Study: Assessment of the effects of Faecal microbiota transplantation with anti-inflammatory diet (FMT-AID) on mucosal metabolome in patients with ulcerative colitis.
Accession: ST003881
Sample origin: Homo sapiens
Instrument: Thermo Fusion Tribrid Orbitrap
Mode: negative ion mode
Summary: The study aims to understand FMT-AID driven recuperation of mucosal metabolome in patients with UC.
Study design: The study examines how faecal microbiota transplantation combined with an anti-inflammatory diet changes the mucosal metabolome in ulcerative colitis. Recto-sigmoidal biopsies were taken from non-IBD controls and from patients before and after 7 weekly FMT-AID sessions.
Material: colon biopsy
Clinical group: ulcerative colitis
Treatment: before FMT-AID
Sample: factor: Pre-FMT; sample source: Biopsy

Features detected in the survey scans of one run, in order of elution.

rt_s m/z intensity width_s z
264 389.1682 9.6e3 16 -
264 296.1101 9.6e3 27 -
264 169.0142 9.5e3 52 -
264 260.0598 9.0e3 9 -
264 136.8916 8.9e3 32 -
265 426.0689 6.4e4 14 2
265 399.1516 3.1e4 11 -
265 337.0445 2.8e4 48 -
265 161.0025 1.8e4 28 -
265 313.9981 1.5e4 12 -
265 270.1461 1.4e4 16 -
265 88.0120 1.1e4 334 -
265 346.1873 9.9e3 7 -
265 172.0615 6.1e3 12 -
267 296.1002 8.2e4 9 -
267 639.1187 7.3e4 7 -
267 609.1081 6.3e4 11 1
267 655.1136 5.4e4 11 -
267 65.2362 3.4e4 9 -
267 342.1057 1.8e4 7 -
267 190.0179 1.8e4 25 -
267 368.1692 1.5e4 9 -
267 561.1689 1.4e4 11 -
267 199.0013 8.2e3 59 -
267 114.0559 6.8e3 14 -
269 249.0981 3.8e4 28 -
269 267.1088 1.5e4 23 -
269 327.1676 1.0e4 11 -
269 374.1572 1.0e4 16 -
271 405.0359 1.1e5 7 -
271 298.0699 9.5e4 69 -
271 422.0261 5.6e4 7 -
271 366.1308 5.4e4 9 -
271 418.0134 4.4e4 7 -
271 395.0072 2.6e4 7 -
271 659.1476 2.3e4 11 -
271 470.2259 1.6e4 12 -
271 414.2724 1.5e4 14 -
271 132.0123 9.6e3 160 -
271 409.1368 9.0e3 9 -
